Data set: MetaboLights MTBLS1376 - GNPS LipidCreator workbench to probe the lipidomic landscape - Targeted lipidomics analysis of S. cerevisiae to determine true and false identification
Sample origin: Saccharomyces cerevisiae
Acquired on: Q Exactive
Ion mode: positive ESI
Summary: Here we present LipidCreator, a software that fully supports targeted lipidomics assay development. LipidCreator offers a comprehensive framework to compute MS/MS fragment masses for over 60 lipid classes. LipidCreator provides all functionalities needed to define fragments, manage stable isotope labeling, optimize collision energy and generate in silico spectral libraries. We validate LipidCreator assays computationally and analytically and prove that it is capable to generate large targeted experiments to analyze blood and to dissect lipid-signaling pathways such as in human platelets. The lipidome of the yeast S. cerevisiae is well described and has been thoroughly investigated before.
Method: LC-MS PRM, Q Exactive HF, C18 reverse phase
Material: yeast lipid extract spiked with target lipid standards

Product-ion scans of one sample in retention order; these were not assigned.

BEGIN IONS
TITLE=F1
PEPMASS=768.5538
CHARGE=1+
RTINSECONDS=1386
112.1125 2
425.3611 2
467.4088 38
468.4158 2
494.4297 4
495.4404 100
495.4817 3
497.4499 6
523.4713 10
551.5016 23
579.5319 19
689.5073 2
712.8850 8
END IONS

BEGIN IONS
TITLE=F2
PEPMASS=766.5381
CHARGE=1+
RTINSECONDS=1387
64.9053 2
70.1041 3
93.0287 3
95.9479 3
155.1430 4
212.0003 3
224.8551 2
294.1750 3
308.3076 3
330.2580 3
465.3945 22
467.4094 62
493.4248 100
495.4406 82
521.4556 17
549.4877 34
577.5174 46
584.3898 3
712.9833 6
END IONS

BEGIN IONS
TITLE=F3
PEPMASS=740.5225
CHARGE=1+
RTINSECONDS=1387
239.2375 3
244.2871 2
271.1217 2
381.7037 2
389.6949 2
432.2425 2
467.4092 100
495.4399 8
523.4703 3
551.5029 24
712.9378 3
END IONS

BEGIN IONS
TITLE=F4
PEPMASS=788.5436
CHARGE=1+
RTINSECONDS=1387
78.0352 4
102.9377 3
184.0735 13
211.8832 5
211.9048 100
211.9249 9
211.9333 13
211.9418 9
211.9497 6
211.9581 6
282.2039 4
318.7022 4
387.2652 4
585.7648 4
END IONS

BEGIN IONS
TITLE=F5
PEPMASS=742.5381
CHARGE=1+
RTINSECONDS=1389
63.0555 4
64.0465 5
187.0835 4
188.0142 4
209.0921 4
211.8965 38
211.9101 100
211.9363 9
211.9443 9
211.9604 7
248.7763 5
256.2759 4
300.2557 4
312.2546 5
353.3070 5
469.4150 11
486.0647 4
END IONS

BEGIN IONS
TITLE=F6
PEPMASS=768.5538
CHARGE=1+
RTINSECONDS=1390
56.9365 3
150.8387 3
249.8309 4
280.9275 3
381.0747 4
427.0880 3
467.4087 39
494.4284 6
495.4400 100
497.4503 5
523.4705 8
541.7435 4
551.5004 21
567.2642 3
573.6931 4
578.5212 4
579.5305 16
712.7347 6
712.8035 6
END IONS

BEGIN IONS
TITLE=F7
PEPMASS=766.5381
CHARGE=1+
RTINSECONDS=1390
53.9701 2
56.9454 2
212.8092 3
249.9553 3
391.8671 3
465.3932 21
467.4094 66
493.4250 100
495.4402 72
521.4563 18
549.4871 29
577.5183 39
712.8290 4
712.8906 8
END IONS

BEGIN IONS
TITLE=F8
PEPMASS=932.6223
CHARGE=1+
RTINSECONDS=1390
72.0773 4
74.0968 6
78.0657 5
93.9644 4
140.8287 5
187.0345 5
211.8921 37
211.9057 100
211.9167 15
211.9319 10
211.9402 10
318.9043 4
390.9312 5
539.2122 5
631.7917 5
END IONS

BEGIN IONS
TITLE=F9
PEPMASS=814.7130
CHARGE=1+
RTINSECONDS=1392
60.0842 19
67.9618 26
67.9800 23
67.9973 22
184.0735 100
210.9021 22
249.8853 23
269.0420 23
380.9835 26
409.4357 19
422.0548 22
478.4453 20
479.6973 22
571.6532 24
573.5728 25
598.3380 19
621.2033 22
706.9561 22
END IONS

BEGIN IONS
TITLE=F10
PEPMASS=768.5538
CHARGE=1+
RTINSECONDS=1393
78.0389 3
140.9479 3
151.0150 3
174.8658 3
211.8963 50
211.9100 36
211.9190 14
211.9273 6
211.9353 5
211.9435 4
211.9513 5
211.9599 4
257.0911 3
282.0103 3
437.9457 3
467.4097 28
494.4286 5
495.4400 100
496.4430 4
514.5254 3
523.4689 5
551.5035 14
579.5310 20
593.7289 3
704.1990 3
718.6645 3
END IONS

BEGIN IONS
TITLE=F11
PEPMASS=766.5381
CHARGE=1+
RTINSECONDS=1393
61.9693 3
68.0324 3
68.0466 4
102.0736 4
230.2880 4
465.3945 23
467.4093 59
493.4253 100
495.4408 75
521.4567 15
549.4877 31
577.5187 52
712.6703 13
END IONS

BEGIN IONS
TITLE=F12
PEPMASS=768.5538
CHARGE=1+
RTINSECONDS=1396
55.0817 4
77.0625 3
105.9252 3
145.0663 3
147.1669 4
207.8831 4
219.1064 3
379.0313 3
380.1776 4
467.4102 33
468.4149 5
475.0927 3
494.4267 7
495.4404 100
496.4442 4
523.4705 7
535.1281 4
551.5001 22
558.0287 3
579.5303 14
710.4748 3
712.9745 7
END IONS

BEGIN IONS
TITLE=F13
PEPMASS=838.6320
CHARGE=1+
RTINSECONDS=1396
80.0751 7
96.9112 6
121.9225 6
123.9840 7
185.8244 6
221.1056 6
288.7808 6
536.4738 10
537.4837 11
538.4893 25
539.4946 33
550.4926 24
551.4948 31
552.5085 7
553.5139 6
557.6752 7
561.3408 7
563.5046 12
564.5067 72
565.5092 100
566.5214 11
567.5249 24
578.5220 41
579.5270 61
712.9932 27
732.9290 6
791.1457 7
815.9062 9
END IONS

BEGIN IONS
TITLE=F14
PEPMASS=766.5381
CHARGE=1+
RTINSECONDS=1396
67.9404 4
155.1437 4
196.8909 3
241.8442 3
465.3925 20
467.4096 53
489.2661 3
493.4249 100
495.4404 83
521.4551 20
549.4890 28
577.5182 39
712.8357 7
END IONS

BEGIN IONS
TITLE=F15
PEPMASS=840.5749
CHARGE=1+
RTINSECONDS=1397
90.9423 4
103.9084 4
198.8018 4
211.8993 100
211.9127 18
211.9221 22
211.9313 22
211.9399 18
211.9485 16
211.9571 7
237.1682 4
480.4070 4
546.7884 35
582.5739 4
626.7517 5
627.2552 4
636.1874 4
765.0084 4
END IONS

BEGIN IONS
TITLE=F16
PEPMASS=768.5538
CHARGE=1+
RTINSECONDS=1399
67.9709 4
109.0255 3
183.0363 3
244.8278 3
276.7785 3
449.7780 3
453.1458 3
467.4087 30
495.4402 100
496.4453 5
523.4692 7
550.4907 3
551.5023 19
579.5348 15
712.8795 11
712.9449 5
END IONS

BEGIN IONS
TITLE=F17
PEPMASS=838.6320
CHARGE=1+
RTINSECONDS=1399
298.9045 5
485.3174 4
535.4697 5
536.4766 17
537.4814 32
538.4915 31
539.4932 34
550.4886 7
551.4951 18
552.5057 9
553.5085 7
563.5027 23
564.4623 5
564.5071 75
565.5112 100
566.5233 15
567.5258 10
577.5169 7
578.5228 51
579.5256 52
593.5379 5
628.5495 5
712.2107 5
712.9512 18
815.7717 5
824.7333 5
END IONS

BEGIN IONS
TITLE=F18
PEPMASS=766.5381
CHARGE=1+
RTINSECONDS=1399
73.8802 3
84.0723 3
144.9446 3
146.8643 3
214.0665 3
231.9440 3
362.3246 3
362.6562 3
465.3925 16
467.4088 49
493.4245 100
495.4399 67
521.4557 3
549.4871 31
577.5184 38
590.0222 3
648.3234 3
700.5374 4
713.0060 4
713.0627 4
END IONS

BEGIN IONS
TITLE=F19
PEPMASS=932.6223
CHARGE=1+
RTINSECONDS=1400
70.9842 15
74.0875 16
75.8780 14
136.1760 16
189.9176 14
240.7813 15
249.2212 14
266.1219 17
424.8266 14
678.6763 100
712.9327 17
712.9993 70
END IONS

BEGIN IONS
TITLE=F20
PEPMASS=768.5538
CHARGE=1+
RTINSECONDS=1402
65.0757 3
143.0080 3
150.0120 3
160.8234 3
218.9217 3
231.8443 3
417.3205 3
467.4092 35
495.4406 100
496.4444 3
523.4713 7
551.5018 25
579.5321 17
611.3934 3
702.2872 3
707.2990 4
712.8364 9
END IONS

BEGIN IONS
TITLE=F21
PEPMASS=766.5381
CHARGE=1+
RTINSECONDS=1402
66.0534 4
92.9085 4
127.9981 4
245.1387 5
335.9082 5
465.3937 22
467.4096 53
493.4251 100
495.4400 89
521.4557 18
542.2697 5
549.4860 36
577.5187 47
655.4709 5
669.4108 5
712.9538 13
716.9120 5
END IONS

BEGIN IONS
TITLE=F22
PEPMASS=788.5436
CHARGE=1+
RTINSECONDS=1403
65.8847 4
170.8061 4
184.0732 17
202.7737 4
211.9031 100
211.9174 17
211.9291 29
211.9386 40
211.9478 31
211.9570 13
211.9691 5
275.9010 5
319.0733 5
329.7723 5
END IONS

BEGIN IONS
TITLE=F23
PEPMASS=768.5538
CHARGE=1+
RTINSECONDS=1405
198.1739 3
202.0582 3
204.0118 3
211.8861 6
211.8951 28
211.9088 73
211.9179 16
211.9353 12
211.9438 9
393.3070 4
457.3099 5
461.1404 3
467.4085 27
495.4407 100
551.5020 16
579.5322 19
585.2711 4
END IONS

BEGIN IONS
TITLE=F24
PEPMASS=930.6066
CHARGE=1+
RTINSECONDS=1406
151.0318 5
151.1095 5
181.8153 5
211.8935 65
211.9074 100
211.9175 26
211.9336 17
211.9418 18
211.9500 9
283.8401 5
407.9902 5
510.3765 6
631.5548 7
707.8853 6
815.0801 6
862.3390 7
END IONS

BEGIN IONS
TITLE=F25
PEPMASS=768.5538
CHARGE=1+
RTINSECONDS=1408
267.2991 4
313.9934 4
421.4166 5
452.9725 5
467.4081 26
495.4407 100
551.5037 29
579.5339 21
645.7089 4
712.9487 10
END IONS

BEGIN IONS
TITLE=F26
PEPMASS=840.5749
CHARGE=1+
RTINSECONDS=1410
64.0851 4
163.9170 4
200.7875 4
211.8984 100
211.9119 25
211.9201 24
211.9294 18
211.9379 16
211.9463 15
418.0315 4
541.0869 5
546.7887 8
637.4003 5
END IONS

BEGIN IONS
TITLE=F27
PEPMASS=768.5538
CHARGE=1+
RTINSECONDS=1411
56.9399 3
61.9405 3
73.9187 3
77.1102 3
87.9779 2
115.0015 3
169.9945 3
187.8138 3
209.1937 3
282.7343 3
428.0422 3
440.0223 3
467.4109 28
494.4267 3
495.4400 100
523.4734 5
527.8904 4
551.5031 16
554.9770 3
557.2639 3
579.5337 17
582.3765 3
595.8091 3
712.9329 16
END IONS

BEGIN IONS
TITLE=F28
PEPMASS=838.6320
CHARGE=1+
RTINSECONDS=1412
64.8880 4
73.9100 4
150.9111 3
165.8875 4
173.1996 4
212.2404 4
288.9575 4
302.8163 3
443.8351 3
537.4865 27
551.5030 58
565.4708 6
565.5185 100
579.5336 17
593.5497 6
712.9390 11
802.9359 4
END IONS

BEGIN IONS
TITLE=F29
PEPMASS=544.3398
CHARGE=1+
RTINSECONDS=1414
80.9698 6
96.0455 8
196.8947 7
211.7543 100
211.7672 99
339.7556 6
378.8767 7
END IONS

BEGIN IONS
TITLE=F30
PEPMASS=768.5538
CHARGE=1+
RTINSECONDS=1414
68.0318 4
68.0648 4
80.9789 3
99.8931 4
104.8574 4
105.0936 4
107.9669 4
108.0812 8
126.9017 4
146.8253 4
217.8536 4
402.1487 4
416.4047 4
467.4091 23
495.4400 100
544.3723 4
551.5026 23
579.5329 21
712.8295 18
725.2795 4
755.7047 4
END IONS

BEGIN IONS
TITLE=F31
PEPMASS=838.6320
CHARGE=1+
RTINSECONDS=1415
67.9926 3
80.8795 3
136.8459 3
439.3785 29
449.4140 3
493.5341 3
505.1808 3
537.4871 31
551.5031 50
565.5193 100
579.5340 30
593.5519 27
649.6126 23
695.0633 3
712.8929 5
END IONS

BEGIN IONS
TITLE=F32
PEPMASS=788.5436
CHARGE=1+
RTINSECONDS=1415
103.1274 5
124.9142 6
179.0499 6
184.0730 11
211.8991 100
211.9149 31
211.9276 42
211.9377 55
211.9471 38
211.9570 14
227.1333 5
268.9343 6
628.7506 7
701.4497 6
END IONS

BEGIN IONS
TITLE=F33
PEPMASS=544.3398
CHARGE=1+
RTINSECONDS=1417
70.9038 7
73.9808 5
150.0333 6
165.0564 6
211.7543 70
211.7673 100
306.9632 6
318.7121 5
365.9168 5
452.2511 7
END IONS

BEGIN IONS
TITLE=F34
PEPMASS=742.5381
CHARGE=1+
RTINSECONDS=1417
65.0413 5
73.8905 7
94.9437 5
112.8757 5
134.1376 5
152.9083 5
165.9651 7
279.7626 6
414.3902 6
528.7779 77
530.8277 6
546.7881 100
619.8489 6
712.8738 15
END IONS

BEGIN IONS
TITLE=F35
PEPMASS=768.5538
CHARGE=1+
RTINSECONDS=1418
53.9164 4
59.9265 4
62.9934 4
78.0331 4
111.1341 3
137.8256 4
189.8307 3
211.8870 5
211.9090 30
211.9306 44
211.9423 73
211.9547 17
467.4105 37
495.4402 100
523.4714 6
551.5031 29
579.5342 16
622.5239 4
END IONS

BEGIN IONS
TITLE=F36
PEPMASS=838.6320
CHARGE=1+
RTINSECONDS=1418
70.8974 6
70.9100 6
84.9956 5
135.9801 4
306.1015 4
323.8305 5
337.0372 5
340.8843 5
342.0306 5
439.3778 29
453.3940 6
537.4874 26
551.5043 37
565.5190 100
579.5344 34
593.5500 28
649.6133 9
712.5756 18
END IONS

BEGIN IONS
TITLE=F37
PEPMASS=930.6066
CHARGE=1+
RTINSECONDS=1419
65.8945 1
211.8958 6
211.9177 7
211.9382 25
211.9500 11
265.2526 3
519.4388 2
547.4732 6
575.5029 35
603.5342 42
623.1675 1
631.5653 100
659.5961 49
687.6303 2
693.7836 1
END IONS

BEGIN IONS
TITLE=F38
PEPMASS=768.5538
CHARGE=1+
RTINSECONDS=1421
65.0211 5
65.0672 4
66.0411 4
76.9915 4
105.9647 5
169.1544 4
368.4560 5
467.4077 30
495.4082 5
495.4414 100
523.4676 7
551.5012 30
579.5316 18
712.9281 8
END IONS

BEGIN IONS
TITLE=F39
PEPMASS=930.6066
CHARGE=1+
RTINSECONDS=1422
243.1125 2
245.9190 1
265.2525 3
356.0386 2
412.7393 2
478.0855 2
519.3834 2
519.4399 2
546.1711 2
547.4711 4
557.6962 2
573.4876 6
575.5025 28
597.9136 2
601.5177 3
603.5346 41
605.5505 3
629.5485 6
631.5656 100
633.5816 10
657.5805 3
659.5377 2
659.5968 37
712.8691 6
874.7225 2
END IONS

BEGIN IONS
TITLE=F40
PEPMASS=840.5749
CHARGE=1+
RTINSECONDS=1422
82.0142 4
136.0135 4
167.9424 4
168.9977 4
184.9358 4
211.8980 100
211.9116 20
211.9207 21
211.9299 19
211.9383 19
211.9470 15
211.9556 8
325.6570 4
407.7685 4
546.7890 17
676.6458 4
753.7617 4
END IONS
